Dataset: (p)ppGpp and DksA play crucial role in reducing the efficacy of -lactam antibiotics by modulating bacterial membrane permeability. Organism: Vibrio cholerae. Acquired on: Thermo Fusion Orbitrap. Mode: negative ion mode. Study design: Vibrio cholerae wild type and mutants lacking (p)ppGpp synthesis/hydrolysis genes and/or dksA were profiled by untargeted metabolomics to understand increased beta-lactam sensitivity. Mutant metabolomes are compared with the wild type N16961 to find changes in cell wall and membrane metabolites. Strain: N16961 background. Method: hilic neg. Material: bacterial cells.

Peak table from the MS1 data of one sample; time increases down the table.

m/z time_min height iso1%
191.0197 6.11 1.6e6 7
229.0120 6.11 1.5e6 6
300.0491 6.11 8.5e5 10
233.0780 6.11 5.5e5 8
438.5841 6.11 5.0e5 38
244.0229 6.11 3.0e5 6
247.0937 6.11 2.1e5 9
281.9789 6.11 1.7e5 7
488.1623 6.11 1.6e5 -
316.0441 6.11 1.1e5 10
226.9963 6.11 9.9e4 -
257.0069 6.11 9.7e4 -
402.6678 6.11 9.3e4 36
318.0597 6.11 9.0e4 9
376.0653 6.11 8.3e4 -
878.1760 6.11 7.3e4 33
173.0090 6.11 6.4e4 -
205.0354 6.11 6.1e4 -
118.0508 6.14 1.7e5 6
275.0887 6.14 1.2e5 10
362.6028 6.14 1.1e5 38
96.9600 6.14 1.0e5 -
511.1072 6.14 9.5e4 13
595.6637 6.17 7.1e5 44
168.9907 6.17 6.9e5 4
338.9889 6.17 3.8e5 -
341.1090 6.17 2.5e5 13
401.1302 6.17 1.7e5 16
346.0559 6.17 1.4e5 13
111.0086 6.17 1.3e5 -
171.0063 6.20 1.1e6 3
399.0100 6.20 2.6e5 8
341.0046 6.20 2.4e5 7
524.6265 6.20 2.4e5 40
303.0124 6.20 1.6e5 8
324.9733 6.20 1.5e5 -
323.0287 6.20 1.4e5 11
401.0257 6.20 9.6e4 -
535.0847 6.20 8.3e4 45
305.0281 6.20 7.8e4 -
459.0312 6.20 7.0e4 -
318.5119 6.20 5.8e4 -
154.9750 6.23 4.0e5 3
326.9890 6.23 1.4e5 7
429.0206 6.23 1.3e5 10
74.0246 6.23 8.9e4 -
431.0363 6.23 7.2e4 -
384.9945 6.23 6.5e4 -
138.9800 6.26 1.4e5 -
489.0418 6.26 1.2e5 14
290.0996 6.26 1.1e5 -
199.0013 6.26 7.4e4 -
259.0226 6.29 3.6e6 7
145.0617 6.29 2.5e5 -
519.0524 6.29 1.7e5 12
322.0447 6.29 8.2e4 9
289.0332 6.32 2.7e5 8
104.0351 6.32 9.4e4 -
377.0858 6.32 7.7e4 16
415.0051 6.32 6.7e4 10
356.9995 6.35 7.4e5 7
439.0860 6.35 1.2e5 15
161.0454 6.35 1.0e5 6
394.9554 6.35 9.3e4 7
131.0461 6.35 9.3e4 -
492.9324 6.35 7.1e4 -
266.9678 6.35 7.0e4 -
305.0689 6.35 6.0e4 23
214.0486 6.38 3.7e6 6
96.9695 6.38 2.4e6 -
194.9465 6.38 5.3e5 -
78.9589 6.38 4.2e5 -
312.0257 6.38 3.8e5 6
176.9359 6.38 2.8e5 -
474.0784 6.38 1.4e5 14
292.9236 6.38 1.1e5 -
196.8949 6.38 5.9e4 -
349.9815 6.41 9.8e4 -
447.9585 6.41 6.4e4 -
460.2051 6.44 2.5e5 19
389.1680 6.46 1.7e5 16
232.9025 6.46 1.2e5 -
330.8795 6.46 1.0e5 -
318.1308 6.49 1.7e5 12
134.8945 6.49 7.3e4 -
368.8354 6.49 6.3e4 -
154.0621 6.58 1.7e5 7
170.9021 6.58 8.4e4 -
563.1832 6.70 1.7e5 23
503.1621 6.70 1.5e5 20
155.0016 6.70 8.0e4 -
539.1388 6.70 6.0e4 24
108.9018 6.73 6.2e4 -
98.9667 6.73 6.0e4 -
134.8945 6.73 5.9e4 -
235.0759 6.85 1.0e5 7
665.2150 6.91 1.4e5 28
89.0242 6.94 7.3e4 -
116.9723 6.97 6.3e4 -
158.9699 7.03 6.8e4 -
294.9032 7.11 2.6e5 6
156.9908 7.14 2.9e7 4
142.9751 7.14 3.4e6 3
352.9451 7.14 2.6e6 8
254.9680 7.14 1.7e6 6
450.9221 7.14 1.1e6 11
310.9345 7.14 7.7e5 6
408.9115 7.14 6.3e5 8
338.9294 7.14 5.6e5 8
548.8992 7.14 3.4e5 12
506.8885 7.14 3.2e5 14
436.9064 7.14 2.8e5 -
240.9523 7.14 2.6e5 -
392.8802 7.14 2.3e5 7
132.9463 7.14 2.0e5 -
588.8343 7.14 1.9e5 13
490.8572 7.14 1.7e5 9
686.8114 7.14 1.7e5 -
128.9594 7.14 1.5e5 -
394.8958 7.14 1.4e5 7
296.9188 7.14 1.4e5 5
646.8764 7.14 1.1e5 -
534.8835 7.14 9.9e4 -
492.8727 7.14 9.1e4 -
158.9699 7.14 8.1e4 -
688.8097 7.14 8.0e4 -
438.9045 7.14 7.6e4 -
604.8658 7.14 7.1e4 -
784.7887 7.14 7.0e4 -
328.9006 7.14 6.6e4 -
452.9016 7.14 6.4e4 -
574.8187 7.14 6.2e4 -
648.8557 7.14 6.2e4 -
550.8786 7.14 5.9e4 -
238.9940 7.20 5.6e5 -
336.9711 7.20 4.8e5 -
434.9481 7.20 1.8e5 -
224.9783 7.20 7.8e4 -
320.9971 7.23 8.8e5 8
278.9866 7.23 2.9e5 -
360.9897 7.23 2.6e5 -
306.9816 7.23 1.4e5 -
344.9583 7.23 7.9e4 -
119.0168 7.23 6.5e4 -
388.9846 7.26 1.3e5 -
166.9836 7.26 8.9e4 -
179.0380 7.26 7.3e4 -
141.4623 7.26 7.1e4 -
227.0049 7.26 6.8e4 -
178.9727 7.26 5.8e4 -
116.9723 7.29 3.7e5 -
128.0044 7.29 1.9e5 -
141.0325 7.29 1.1e5 -
141.0387 7.29 1.0e5 -
141.0004 7.29 8.5e4 -
118.9694 7.32 1.2e5 -
331.0001 7.35 3.0e5 9
112.9855 7.35 2.1e5 -
140.9956 7.35 2.0e5 -
248.9970 7.35 1.9e5 9
141.4631 7.35 1.3e5 -
444.9849 7.35 1.2e5 -
141.0344 7.35 1.0e5 -
605.0045 7.35 7.7e4 20
532.9833 7.35 6.7e4 -
450.9801 7.35 6.1e4 -
702.9710 7.35 5.9e4 -
127.0011 7.38 7.8e6 -
492.9906 7.38 8.0e5 -
615.9955 7.38 2.1e5 -
358.9951 7.38 1.9e5 -
560.9781 7.38 1.9e5 13
413.0032 7.38 1.8e5 -
362.9819 7.38 1.7e5 8
396.9719 7.38 1.2e5 -
264.0161 7.38 1.1e5 29
627.9759 7.38 1.1e5 -
614.9864 7.38 1.0e5 -
696.9894 7.38 1.0e5 -
778.9926 7.38 9.9e4 -
649.9893 7.38 8.4e4 -
586.9743 7.38 7.5e4 35
129.0054 7.38 7.3e4 -
282.9759 7.38 6.5e4 -
291.0076 7.41 3.4e6 7
345.0157 7.41 2.1e6 10
209.0044 7.41 1.4e6 5
141.0375 7.41 2.2e5 -
276.9919 7.41 2.2e5 7
780.0014 7.41 1.7e5 -
926.9681 7.41 1.7e5 25
280.9787 7.41 1.5e5 -
478.9749 7.41 1.4e5 12
440.9981 7.41 1.4e5 11
141.0013 7.41 1.3e5 -
844.9646 7.41 1.2e5 -
862.0042 7.41 1.1e5 -
709.9792 7.41 1.0e5 54
523.0013 7.41 9.6e4 -
762.9612 7.41 9.3e4 24
